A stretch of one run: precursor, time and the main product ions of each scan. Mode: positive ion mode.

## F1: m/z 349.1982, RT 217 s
112.8481: 2 / 155.1084: 4 / 165.0306: 3 / 201.0554: 4 / 215.1779: 2 / 277.2184: 5 / 291.0520: 3 / 311.2163: 3 / 313.1431: 3 / 313.1812: 4 / 328.1570: 3 / 347.1291: 3 / 347.1812: 6 / 349.1987: 100

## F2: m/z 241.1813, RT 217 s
107.0434: 12 / 107.0847: 30 / 109.1015: 31 / 111.0814: 15 / 117.0794: 15 / 119.0769: 18 / 123.0757: 34 / 125.1022: 15 / 147.1193: 15 / 187.1487: 100 / 194.1226: 12 / 205.1239: 13 / 205.1582: 19 / 223.1633: 41

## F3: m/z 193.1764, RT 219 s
81.0565: 12 / 111.0769: 14 / 123.0938: 12 / 123.1158: 31 / 141.1266: 18 / 147.0163: 10 / 151.1505: 8 / 169.1112: 9 / 171.1904: 12 / 182.1532: 10 / 182.1903: 100 / 183.1937: 15 / 185.2045: 10 / 187.1322: 43

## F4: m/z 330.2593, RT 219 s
105.0356: 18 / 128.1451: 62 / 149.0436: 36 / 149.0626: 100 / 154.1271: 22 / 158.1183: 64 / 165.0594: 14 / 185.1166: 58 / 211.1330: 20 / 259.1622: 19 / 295.1919: 30 / 313.1412: 16 / 313.1743: 27 / 328.2482: 19

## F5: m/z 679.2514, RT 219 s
81.0283: 6 / 159.0818: 5 / 181.0546: 7 / 211.1546: 5 / 335.1401: 5 / 337.0541: 11 / 337.1018: 55 / 338.1056: 15 / 363.1883: 5 / 365.0554: 7 / 365.1354: 100 / 366.1399: 25 / 366.2042: 5 / 367.2024: 10

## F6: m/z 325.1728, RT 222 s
109.0468: 23 / 163.1007: 14 / 187.1241: 14 / 204.0873: 16 / 221.0683: 17 / 233.0654: 14 / 234.0697: 16 / 246.1224: 14 / 247.2453: 15 / 286.2740: 14 / 291.2007: 32 / 323.1551: 20 / 323.1898: 19 / 325.1688: 100

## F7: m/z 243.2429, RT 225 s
83.0593: 17 / 99.0453: 15 / 107.0611: 17 / 109.0955: 18 / 130.0568: 15 / 173.1234: 33 / 179.1085: 19 / 191.1058: 18 / 191.1469: 41 / 196.1118: 22 / 221.1196: 23 / 226.1856: 31 / 226.2259: 40 / 243.2416: 100

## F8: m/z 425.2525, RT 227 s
125.0893: 30 / 133.0840: 32 / 164.1053: 32 / 168.1812: 36 / 187.0726: 43 / 233.0687: 32 / 347.1405: 34 / 365.0970: 32 / 405.1922: 37 / 409.2590: 48 / 415.2251: 34 / 423.1931: 63 / 423.2333: 100 / 423.2684: 66

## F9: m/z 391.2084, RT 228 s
131.0464: 16 / 141.0954: 15 / 143.1052: 20 / 167.0423: 18 / 232.1522: 15 / 233.0847: 19 / 234.0887: 21 / 311.2067: 20 / 374.2204: 22 / 386.3429: 18 / 389.1583: 22 / 389.2044: 29 / 389.2511: 61 / 391.2117: 100

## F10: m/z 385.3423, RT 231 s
94.0220: 7 / 99.0495: 9 / 207.1228: 7 / 212.1634: 54 / 213.1767: 10 / 229.1817: 19 / 230.1915: 11 / 233.0607: 8 / 243.2119: 7 / 257.1983: 8 / 369.2269: 9 / 383.1603: 7 / 383.1992: 22 / 385.3405: 100

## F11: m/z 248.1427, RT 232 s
95.0900: 29 / 120.0837: 29 / 147.0734: 24 / 166.0877: 69 / 178.0790: 21 / 189.1545: 24 / 204.0987: 32 / 216.0998: 23 / 217.1137: 34 / 231.1222: 100 / 232.1023: 23 / 232.1273: 24 / 234.1260: 21 / 236.1096: 21

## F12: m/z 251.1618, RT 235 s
91.0455: 5 / 95.0875: 5 / 132.0984: 6 / 133.0984: 6 / 135.0831: 6 / 135.1216: 7 / 161.0607: 7 / 189.1334: 6 / 197.0231: 8 / 204.1346: 14 / 205.1386: 7 / 207.1353: 5 / 229.0375: 5 / 251.1629: 100

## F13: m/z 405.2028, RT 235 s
100.1146: 27 / 189.1146: 25 / 217.1463: 26 / 227.1315: 43 / 229.1460: 36 / 243.1093: 29 / 245.1399: 30 / 269.1403: 62 / 290.1476: 26 / 318.2475: 30 / 369.1978: 32 / 385.2262: 100 / 387.1874: 54 / 403.1785: 86

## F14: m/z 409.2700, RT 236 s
127.0828: 7 / 183.0776: 7 / 189.0993: 8 / 205.1301: 7 / 207.1018: 13 / 246.1191: 7 / 351.1371: 7 / 357.2147: 8 / 373.2305: 7 / 391.3027: 19 / 393.2452: 11 / 407.1868: 18 / 407.2401: 12 / 409.2678: 100

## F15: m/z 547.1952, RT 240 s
134.0898: 6 / 231.0205: 5 / 233.0791: 9 / 261.1082: 28 / 261.1713: 5 / 307.1318: 5 / 307.1710: 7 / 309.1273: 5 / 309.1744: 9 / 309.2183: 5 / 337.1045: 100 / 338.1087: 21 / 545.2833: 6 / 547.1982: 6

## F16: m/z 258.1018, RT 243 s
105.0340: 81 / 160.9888: 23 / 163.0765: 100 / 164.0798: 89 / 179.0033: 29 / 191.0621: 32 / 197.0098: 63 / 209.0687: 29 / 215.0151: 45 / 239.1319: 14 / 240.1315: 33 / 241.1781: 13 / 255.0502: 14 / 258.1002: 41

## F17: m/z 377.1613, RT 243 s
105.0332: 12 / 160.9924: 21 / 163.0745: 9 / 178.9993: 14 / 191.0630: 11 / 197.0095: 11 / 255.0527: 5 / 258.1018: 100 / 259.0963: 12 / 277.0745: 5 / 295.0865: 21 / 313.0353: 4 / 313.0953: 28 / 375.1730: 4

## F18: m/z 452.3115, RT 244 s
207.1402: 5 / 209.0803: 8 / 257.1379: 4 / 311.1764: 5 / 377.2807: 4 / 394.2442: 4 / 405.2829: 5 / 406.3083: 7 / 433.1682: 4 / 450.1909: 4 / 450.2375: 5 / 450.2659: 6 / 450.3040: 5 / 452.3083: 100

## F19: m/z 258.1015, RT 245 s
105.0355: 46 / 117.0949: 19 / 160.9913: 23 / 163.0782: 45 / 164.0804: 76 / 179.0022: 43 / 197.0120: 95 / 215.0272: 62 / 239.1360: 14 / 240.1316: 37 / 240.1976: 45 / 241.1103: 19 / 255.0190: 14 / 258.1050: 100

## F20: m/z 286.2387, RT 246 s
105.0387: 29 / 112.0704: 20 / 113.0270: 14 / 123.0785: 14 / 130.0631: 17 / 130.0838: 37 / 131.0950: 15 / 155.0976: 19 / 169.0850: 15 / 189.1160: 15 / 245.1368: 15 / 267.1988: 15 / 269.1811: 30 / 286.2388: 100

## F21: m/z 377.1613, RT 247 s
105.0338: 5 / 160.9921: 7 / 179.0014: 4 / 197.0094: 5 / 197.0829: 4 / 215.0189: 5 / 258.1017: 100 / 259.1046: 6 / 277.0746: 3 / 295.0846: 12 / 296.0770: 2 / 313.0962: 8

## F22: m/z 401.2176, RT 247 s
136.0687: 23 / 149.0612: 37 / 163.0767: 48 / 189.1365: 20 / 214.1777: 66 / 216.1913: 48 / 288.2045: 32 / 366.0993: 18 / 367.2509: 18 / 383.2664: 18 / 399.2305: 19 / 399.3106: 60 / 399.3646: 18 / 401.2222: 100

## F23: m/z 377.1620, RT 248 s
109.0625: 30 / 125.1001: 29 / 157.0686: 34 / 187.1203: 29 / 193.1436: 30 / 205.1530: 34 / 215.0713: 33 / 245.1258: 43 / 258.0979: 100 / 263.0914: 43 / 277.0610: 32 / 295.0738: 81 / 375.1804: 46 / 375.2564: 45

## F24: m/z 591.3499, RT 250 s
259.0989: 10 / 261.1100: 100 / 262.1114: 7 / 263.1043: 4 / 265.1451: 3 / 293.1722: 3 / 337.1082: 4 / 351.1732: 5 / 351.2080: 3 / 353.2291: 80 / 354.2318: 18 / 355.2082: 4 / 355.2353: 3 / 591.3489: 4

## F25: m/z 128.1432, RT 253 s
128.0784: 14 / 128.1128: 13 / 128.1453: 100 / 128.2507: 2 / 128.3874: 2

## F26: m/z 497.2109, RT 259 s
259.0906: 15 / 261.0316: 3 / 261.1099: 100 / 262.1111: 6 / 377.1331: 3 / 378.1608: 2 / 437.1696: 3 / 494.3033: 3 / 495.1922: 4 / 495.2374: 3 / 495.2600: 3 / 495.2989: 4

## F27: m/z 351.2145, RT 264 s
84.0820: 4 / 128.1506: 5 / 174.0846: 4 / 201.1253: 3 / 205.1827: 4 / 269.0794: 5 / 275.2397: 3 / 283.1143: 3 / 307.1423: 4 / 333.1923: 5 / 335.2393: 4 / 349.1658: 7 / 349.2037: 20 / 351.2169: 100

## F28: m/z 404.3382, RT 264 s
95.0875: 8 / 125.0981: 8 / 139.1180: 6 / 227.1325: 10 / 233.0801: 7 / 265.2467: 6 / 270.2004: 6 / 369.2409: 8 / 384.2811: 8 / 385.2195: 10 / 387.2454: 12 / 402.2393: 6 / 402.2899: 6 / 404.3379: 100

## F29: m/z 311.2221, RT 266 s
95.0485: 17 / 131.0889: 19 / 158.1209: 43 / 161.0943: 18 / 173.1150: 20 / 183.0648: 22 / 189.1325: 20 / 275.2000: 23 / 285.0921: 21 / 293.1796: 30 / 293.2183: 100 / 294.2154: 25 / 295.2327: 24 / 309.2113: 46

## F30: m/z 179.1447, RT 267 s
91.0552: 45 / 95.0483: 34 / 95.0921: 20 / 107.0810: 11 / 161.1370: 100 / 162.1279: 24

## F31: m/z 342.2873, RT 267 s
105.0349: 12 / 122.0967: 5 / 141.1284: 6 / 154.1234: 7 / 155.1576: 5 / 163.0740: 48 / 164.0812: 8 / 183.1414: 7 / 251.2431: 7 / 261.2242: 6 / 279.2317: 7 / 297.2445: 5 / 323.2723: 7 / 342.2849: 100

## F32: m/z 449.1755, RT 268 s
139.1100: 8 / 164.1080: 16 / 233.0754: 10 / 234.0838: 9 / 237.1433: 13 / 245.1850: 6 / 259.1436: 7 / 261.1060: 8 / 311.2232: 7 / 364.2288: 6 / 447.1750: 7 / 447.2457: 18 / 447.3152: 10 / 449.1788: 100

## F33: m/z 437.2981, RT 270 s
119.0849: 5 / 141.0694: 10 / 175.1155: 5 / 177.1246: 4 / 207.1296: 4 / 211.1751: 4 / 258.1811: 5 / 296.1041: 6 / 377.1553: 9 / 419.2814: 8 / 420.2863: 5 / 435.2349: 18 / 435.2716: 29 / 437.3031: 100

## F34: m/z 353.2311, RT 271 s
161.0986: 7 / 170.1746: 4 / 170.1910: 5 / 182.1531: 5 / 193.1222: 4 / 209.1214: 7 / 210.2193: 4 / 221.0860: 4 / 237.1165: 4 / 260.1532: 4 / 335.2309: 9 / 351.2176: 34 / 351.2606: 5 / 353.2277: 100

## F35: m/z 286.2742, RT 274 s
93.0691: 8 / 95.0225: 7 / 139.1039: 7 / 160.9896: 8 / 161.0683: 8 / 163.1392: 10 / 167.1438: 13 / 181.1239: 8 / 191.1562: 9 / 205.1950: 8 / 233.9470: 8 / 265.0996: 7 / 267.2039: 17 / 286.2746: 100

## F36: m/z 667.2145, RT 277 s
107.0860: 3 / 232.1139: 2 / 335.1834: 3 / 335.2307: 3 / 337.1046: 46 / 338.0609: 3 / 338.1059: 5 / 353.0983: 100 / 353.2241: 3 / 354.1062: 18 / 355.0808: 6 / 355.1208: 3 / 457.2247: 2 / 665.3050: 4

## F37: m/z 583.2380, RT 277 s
202.1305: 9 / 209.1246: 8 / 238.1376: 8 / 261.1081: 9 / 262.1204: 8 / 267.1565: 17 / 403.1693: 23 / 463.1952: 30 / 523.1960: 33 / 524.2062: 15 / 581.2194: 10 / 581.3111: 11 / 581.3541: 15 / 583.2367: 100

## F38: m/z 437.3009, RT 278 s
123.0521: 2 / 141.0701: 4 / 248.1984: 1 / 249.1477: 2 / 249.1997: 3 / 263.1425: 1 / 263.1832: 1 / 417.2700: 1 / 419.2870: 2 / 434.3200: 1 / 435.1542: 1 / 435.2701: 22 / 435.3228: 3 / 437.2986: 100

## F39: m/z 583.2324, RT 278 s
261.1118: 13 / 267.1605: 9 / 270.2755: 8 / 300.2211: 8 / 300.2929: 31 / 321.1750: 10 / 337.1134: 13 / 343.1355: 7 / 463.1870: 7 / 523.2142: 15 / 581.2748: 10 / 581.3419: 15 / 581.3821: 11 / 583.2357: 100

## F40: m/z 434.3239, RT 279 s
93.0705: 6 / 121.0649: 11 / 139.0473: 4 / 227.1181: 4 / 236.1052: 5 / 245.1447: 4 / 248.1558: 7 / 248.2004: 80 / 249.2030: 22 / 318.1682: 5 / 351.2046: 4 / 432.2776: 11 / 432.3214: 12 / 434.3274: 100

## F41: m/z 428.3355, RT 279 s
103.1239: 2 / 196.1760: 2 / 196.2078: 13 / 214.1845: 3 / 228.1919: 3 / 242.1609: 5 / 242.2121: 100 / 243.1570: 2 / 243.2113: 14 / 270.0566: 2 / 286.1964: 2 / 300.2088: 7 / 315.2383: 2 / 428.3367: 47

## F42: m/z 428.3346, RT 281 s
196.2051: 13 / 197.2150: 5 / 242.2100: 100 / 243.1781: 3 / 243.2135: 17 / 367.1492: 2 / 426.2215: 2 / 428.3362: 47

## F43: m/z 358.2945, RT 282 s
93.0711: 7 / 95.0841: 10 / 161.0841: 8 / 163.0762: 30 / 205.1585: 6 / 210.1809: 6 / 281.2904: 6 / 304.1901: 6 / 323.1871: 6 / 340.1963: 6 / 341.1756: 6 / 356.2873: 11 / 356.3141: 14 / 358.2955: 100

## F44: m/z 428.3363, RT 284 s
109.0691: 14 / 187.1333: 15 / 196.2085: 21 / 239.1250: 14 / 240.1896: 22 / 242.2113: 100 / 243.2152: 26 / 245.1422: 15 / 254.2201: 20 / 256.2315: 34 / 286.2000: 49 / 300.2194: 22 / 413.2583: 22 / 428.3392: 93

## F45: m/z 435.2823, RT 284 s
97.1035: 3 / 121.0393: 2 / 125.0944: 2 / 137.0535: 2 / 139.0485: 12 / 140.0549: 1 / 245.1369: 1 / 248.1966: 2 / 261.2203: 2 / 417.2318: 1 / 417.2788: 7 / 418.2750: 2 / 433.2618: 3 / 435.2846: 100

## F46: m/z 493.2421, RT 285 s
153.1181: 6 / 176.1215: 6 / 196.1151: 6 / 249.1125: 6 / 265.1282: 6 / 269.1377: 10 / 281.2051: 8 / 282.2333: 6 / 294.1746: 6 / 300.2971: 7 / 440.3033: 6 / 491.2114: 7 / 491.2982: 9 / 493.2390: 100

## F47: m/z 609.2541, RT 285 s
227.1392: 6 / 300.2899: 100 / 301.2912: 15 / 335.1818: 8 / 337.1072: 10 / 363.1637: 7 / 365.1363: 25 / 366.1408: 7 / 369.1612: 6 / 383.1793: 11 / 489.2098: 5 / 549.2047: 8 / 549.2422: 17 / 609.2521: 60

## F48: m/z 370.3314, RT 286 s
135.1206: 4 / 147.0578: 3 / 151.1188: 4 / 184.1509: 5 / 184.2085: 79 / 185.2104: 10 / 186.2077: 3 / 217.1415: 3 / 239.1333: 3 / 242.2090: 12 / 351.2513: 4 / 353.2015: 5 / 368.2201: 7 / 370.3321: 100

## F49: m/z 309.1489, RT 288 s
125.1035: 12 / 162.0548: 14 / 167.1117: 12 / 175.0734: 15 / 179.1194: 16 / 191.0770: 13 / 207.1450: 12 / 235.0819: 19 / 277.1151: 14 / 291.1578: 19 / 291.2013: 26 / 307.1348: 11 / 307.1879: 21 / 309.1460: 100

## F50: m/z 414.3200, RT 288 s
116.0725: 20 / 118.0891: 47 / 122.0947: 22 / 131.0727: 19 / 173.0966: 39 / 195.1413: 22 / 207.1040: 19 / 220.0921: 22 / 233.1598: 23 / 258.1707: 100 / 379.2514: 19 / 397.1528: 19 / 398.2077: 20 / 414.3243: 41

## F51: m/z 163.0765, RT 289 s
101.0972: 8 / 104.9779: 11 / 105.0318: 43 / 105.0703: 10 / 106.0327: 13 / 107.0770: 14 / 155.9909: 9 / 163.0791: 100

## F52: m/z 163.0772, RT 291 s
83.0874: 5 / 95.0864: 12 / 105.0344: 53 / 105.0891: 2 / 107.0790: 16 / 122.0597: 10 / 124.0660: 9 / 163.0740: 100

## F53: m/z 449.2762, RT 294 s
133.0455: 15 / 153.0409: 100 / 157.0868: 19 / 175.1498: 19 / 233.0809: 24 / 245.1362: 16 / 279.2034: 17 / 279.2249: 30 / 297.2439: 21 / 330.1788: 18 / 431.2614: 63 / 432.2851: 15 / 447.2299: 46 / 447.2812: 23

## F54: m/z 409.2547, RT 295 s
128.0220: 2 / 147.0774: 2 / 167.1145: 2 / 185.0591: 2 / 223.1378: 3 / 250.1517: 2 / 309.1726: 3 / 339.2328: 2 / 389.1862: 2 / 407.2014: 4 / 407.2277: 3 / 407.2566: 4 / 407.3277: 4 / 409.2563: 100

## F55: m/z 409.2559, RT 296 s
105.0368: 6 / 115.0425: 6 / 122.0483: 5 / 186.9972: 6 / 321.2392: 5 / 343.1811: 5 / 362.1966: 5 / 363.2362: 5 / 390.1921: 5 / 390.2630: 9 / 406.1865: 6 / 407.2069: 18 / 407.2408: 12 / 409.2562: 100

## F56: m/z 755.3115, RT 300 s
191.1111: 5 / 195.1195: 5 / 253.1544: 8 / 313.1745: 9 / 314.1750: 5 / 409.2488: 4 / 455.2053: 8 / 575.2283: 4 / 575.2618: 6 / 635.2539: 15 / 636.2837: 5 / 695.2889: 18 / 696.2913: 10 / 755.3081: 100

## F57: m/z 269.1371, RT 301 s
113.1023: 6 / 153.0574: 9 / 161.1344: 9 / 165.0568: 8 / 168.0778: 9 / 174.1000: 10 / 191.1783: 7 / 209.1982: 7 / 222.1166: 8 / 224.1640: 7 / 228.1636: 6 / 245.0296: 6 / 267.1503: 10 / 269.1389: 100

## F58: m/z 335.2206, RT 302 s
109.1068: 3 / 149.0587: 3 / 151.0470: 3 / 163.0646: 5 / 167.1546: 4 / 263.0446: 3 / 264.0608: 3 / 265.1991: 3 / 271.1740: 3 / 293.2139: 4 / 317.2161: 5 / 333.1720: 7 / 333.2010: 17 / 335.2166: 100

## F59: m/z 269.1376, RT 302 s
95.0776: 4 / 127.1161: 5 / 135.1237: 4 / 143.1127: 4 / 176.1553: 4 / 205.2034: 5 / 215.1555: 5 / 215.1774: 5 / 227.0580: 4 / 251.1011: 3 / 251.1935: 9 / 253.1791: 4 / 267.2602: 4 / 269.1343: 100

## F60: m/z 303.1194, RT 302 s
93.0010: 5 / 123.1157: 4 / 149.1310: 4 / 150.0571: 4 / 168.1525: 4 / 215.1350: 4 / 233.0546: 4 / 244.1450: 4 / 266.2518: 6 / 284.1772: 4 / 301.1097: 5 / 301.2088: 4 / 301.2918: 20 / 303.1209: 100

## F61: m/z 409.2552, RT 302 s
148.0600: 57 / 174.0865: 47 / 215.1082: 54 / 229.0817: 44 / 243.2159: 50 / 247.0810: 65 / 261.2177: 65 / 269.1299: 45 / 390.2504: 48 / 393.1122: 57 / 407.1852: 70 / 407.2118: 56 / 407.2430: 100 / 407.2915: 86

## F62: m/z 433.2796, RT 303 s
136.9939: 2 / 137.0470: 34 / 138.0512: 5 / 141.1297: 3 / 163.0782: 2 / 261.1057: 2 / 276.1746: 1 / 279.2178: 2 / 415.2341: 2 / 415.2686: 5 / 416.2653: 2 / 418.2547: 2 / 431.2366: 4 / 433.2794: 100

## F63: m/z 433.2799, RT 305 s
115.0379: 35 / 132.1041: 34 / 137.0482: 39 / 138.0485: 34 / 163.1416: 32 / 233.0792: 32 / 267.0552: 29 / 278.1716: 100 / 371.0501: 28 / 417.2717: 34 / 417.2836: 37 / 431.1745: 33 / 431.2378: 36 / 431.2798: 49

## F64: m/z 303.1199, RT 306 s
105.0377: 6 / 110.0749: 4 / 115.0750: 6 / 145.0847: 5 / 167.0370: 4 / 188.0986: 4 / 213.1847: 4 / 214.1167: 6 / 266.1804: 6 / 283.0502: 4 / 295.1972: 6 / 301.2625: 14 / 301.2909: 25 / 303.1223: 100

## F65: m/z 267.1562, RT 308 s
135.0488: 6 / 139.0795: 6 / 149.1349: 5 / 167.1080: 5 / 205.1947: 5 / 209.0427: 5 / 221.1539: 5 / 231.2204: 6 / 233.1147: 4 / 234.1814: 4 / 249.1861: 7 / 251.1937: 7 / 265.1829: 6 / 267.1545: 100

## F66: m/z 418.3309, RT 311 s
119.0858: 91 / 120.0904: 82 / 135.1215: 9 / 184.1560: 10 / 232.2062: 91 / 233.2140: 14 / 246.1956: 19 / 246.2208: 42 / 247.2272: 14 / 276.1884: 20 / 290.2064: 18 / 400.2494: 10 / 416.2138: 25 / 418.3336: 100

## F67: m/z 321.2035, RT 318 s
191.0943: 22 / 193.1341: 16 / 197.0803: 16 / 207.1315: 14 / 219.0415: 13 / 261.1726: 16 / 263.1166: 13 / 288.1440: 16 / 289.0185: 12 / 305.2661: 13 / 318.2856: 12 / 319.1876: 29 / 319.3073: 25 / 321.2046: 100

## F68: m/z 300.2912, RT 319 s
85.1054: 48 / 110.1051: 60 / 111.1053: 50 / 141.1306: 100 / 153.1277: 52 / 163.0303: 54 / 164.0776: 60 / 231.1304: 59 / 244.2121: 55 / 259.0744: 48 / 259.2908: 74 / 261.1483: 51 / 263.2033: 87 / 281.2472: 63

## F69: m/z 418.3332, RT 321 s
124.1189: 8 / 125.1006: 8 / 163.0555: 8 / 219.1845: 9 / 227.1753: 10 / 233.0833: 12 / 246.2018: 9 / 262.1340: 8 / 262.1817: 100 / 263.1815: 12 / 321.2529: 8 / 337.2618: 7 / 340.1275: 7 / 418.3312: 86

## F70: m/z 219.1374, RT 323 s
105.0315: 100 / 106.0373: 20 / 160.9987: 18 / 161.9963: 8 / 178.1640: 11 / 179.0118: 9 / 195.0504: 10 / 196.9859: 8 / 197.0110: 31 / 198.0106: 7 / 201.0118: 10 / 204.0443: 10 / 215.0247: 64 / 216.0345: 15

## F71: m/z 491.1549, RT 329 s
105.0353: 22 / 106.0373: 3 / 149.0623: 21 / 160.9894: 12 / 197.0124: 7 / 267.0504: 6 / 285.0566: 3 / 334.0953: 100 / 335.0954: 21 / 371.0849: 11 / 372.0707: 3 / 389.0951: 6 / 475.1068: 21 / 476.1116: 8

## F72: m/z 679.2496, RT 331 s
149.0596: 6 / 337.1042: 50 / 338.1052: 11 / 362.2208: 4 / 363.1219: 5 / 363.2392: 4 / 365.0500: 3 / 365.1357: 100 / 365.2032: 3 / 365.2322: 4 / 366.1386: 16 / 367.1249: 3 / 367.2047: 8 / 677.4456: 5

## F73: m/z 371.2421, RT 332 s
97.1022: 12 / 125.0985: 5 / 149.0479: 5 / 149.0608: 4 / 184.2134: 4 / 189.1136: 12 / 201.1586: 3 / 227.1250: 11 / 334.3152: 3 / 353.3169: 4 / 355.2468: 4 / 369.2285: 4 / 369.3040: 4 / 371.2425: 100

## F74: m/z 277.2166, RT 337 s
91.0560: 9 / 93.0700: 9 / 95.0874: 7 / 107.0829: 8 / 109.1011: 6 / 121.1035: 11 / 125.0952: 9 / 135.0768: 7 / 135.1176: 6 / 193.1245: 7 / 233.2301: 7 / 235.1695: 14 / 261.2185: 9 / 277.2130: 100

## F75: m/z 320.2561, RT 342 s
101.0275: 2 / 111.1153: 2 / 121.0962: 2 / 135.1229: 3 / 153.1259: 2 / 167.0830: 2 / 172.1496: 2 / 178.1621: 2 / 188.1453: 2 / 233.1368: 2 / 247.0270: 2 / 265.1658: 2 / 293.2551: 2 / 320.2570: 100

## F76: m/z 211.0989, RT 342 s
83.0895: 12 / 89.0596: 7 / 105.0317: 22 / 106.0375: 17 / 108.0455: 3 / 148.9829: 5 / 149.0601: 100 / 150.0613: 15 / 165.1085: 2 / 181.0620: 5 / 211.0974: 6

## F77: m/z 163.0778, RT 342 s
91.0515: 4 / 101.0988: 6 / 102.1290: 1 / 105.0333: 12 / 107.0738: 5 / 163.0758: 100

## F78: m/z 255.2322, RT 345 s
109.0590: 28 / 121.0992: 31 / 135.1152: 38 / 137.1307: 31 / 139.1112: 31 / 153.1165: 41 / 163.0797: 59 / 163.1473: 33 / 167.1423: 27 / 181.1614: 35 / 219.2082: 85 / 221.1475: 30 / 237.2210: 100 / 238.2292: 47

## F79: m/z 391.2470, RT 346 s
127.0786: 4 / 128.0172: 5 / 140.1578: 5 / 163.0744: 5 / 177.1255: 4 / 187.1575: 4 / 195.0695: 6 / 195.1321: 4 / 209.1112: 4 / 303.2298: 10 / 322.2050: 4 / 389.2846: 5 / 389.3640: 4 / 391.2418: 100

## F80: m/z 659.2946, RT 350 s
181.0954: 3 / 319.2269: 4 / 337.1028: 19 / 338.1147: 4 / 345.1794: 100 / 346.1165: 3 / 346.1822: 17 / 347.1559: 4 / 363.1805: 3 / 363.2288: 3 / 365.0740: 3 / 365.1349: 23 / 365.2635: 4 / 366.1332: 4

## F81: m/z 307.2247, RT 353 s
95.0673: 15 / 95.0796: 25 / 95.0939: 15 / 137.0973: 15 / 149.0583: 17 / 164.1423: 15 / 205.1606: 15 / 230.1229: 16 / 239.1067: 61 / 252.1280: 15 / 305.2030: 26 / 305.2438: 15 / 305.3040: 17 / 307.2238: 100

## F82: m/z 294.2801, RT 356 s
109.0682: 6 / 114.0960: 4 / 119.0905: 6 / 121.1045: 6 / 151.1106: 6 / 161.1314: 8 / 165.1589: 4 / 179.1130: 5 / 196.1508: 4 / 245.2301: 4 / 263.2414: 5 / 275.2037: 5 / 277.2217: 15 / 294.2786: 100

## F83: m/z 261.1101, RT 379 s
83.0866: 4 / 135.1152: 3 / 197.1809: 3 / 201.0087: 2 / 210.1974: 1 / 221.1398: 2 / 240.0724: 1 / 242.2166: 2 / 245.2005: 2 / 245.2326: 4 / 256.1678: 2 / 257.0289: 3 / 261.1100: 100

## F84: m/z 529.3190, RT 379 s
89.0587: 23 / 133.0860: 32 / 149.0995: 11 / 165.0936: 10 / 177.1109: 35 / 233.0772: 44 / 247.1996: 22 / 265.1722: 11 / 283.1812: 12 / 291.2336: 27 / 319.2269: 13 / 435.2319: 10 / 518.3309: 12 / 529.3140: 100

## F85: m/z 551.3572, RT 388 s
133.0831: 6 / 177.1186: 4 / 221.1342: 6 / 253.1423: 7 / 269.0889: 4 / 283.2687: 4 / 323.2063: 4 / 323.2621: 6 / 337.1025: 5 / 338.1041: 5 / 489.3438: 5 / 549.2837: 4 / 549.3394: 4 / 551.3533: 100

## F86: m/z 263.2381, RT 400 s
97.0861: 19 / 109.1012: 23 / 133.1025: 12 / 151.1470: 23 / 155.1462: 16 / 161.1320: 18 / 167.1459: 13 / 245.2001: 12 / 245.2383: 14 / 246.2304: 32 / 247.2500: 15 / 257.0956: 16 / 261.1112: 19 / 263.2407: 100

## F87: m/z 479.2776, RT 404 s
133.0896: 52 / 137.0013: 36 / 210.0654: 28 / 219.0010: 100 / 237.0211: 39 / 283.1814: 24 / 329.1853: 24 / 349.1425: 49 / 350.1615: 26 / 375.1338: 28 / 405.2061: 42 / 423.2106: 34 / 465.3817: 94 / 479.2831: 77

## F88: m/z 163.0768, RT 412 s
105.0151: 4 / 105.0366: 58 / 106.0419: 8 / 119.9918: 3 / 163.0779: 100

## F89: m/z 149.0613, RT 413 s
77.1117: 8 / 101.8925: 7 / 105.0359: 36 / 149.0627: 100

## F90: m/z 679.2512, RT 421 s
337.1046: 55 / 338.1104: 9 / 365.1369: 100 / 366.1409: 22 / 367.1345: 3 / 677.4836: 41

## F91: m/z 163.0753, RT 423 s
104.9976: 15 / 105.0316: 100

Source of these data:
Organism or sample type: Homo sapiens
Mass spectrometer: maXis
Treatment: decomposition of donor body outdoors
Material: skin swab
Extract: 80% methanol
Clinical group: deceased
Method: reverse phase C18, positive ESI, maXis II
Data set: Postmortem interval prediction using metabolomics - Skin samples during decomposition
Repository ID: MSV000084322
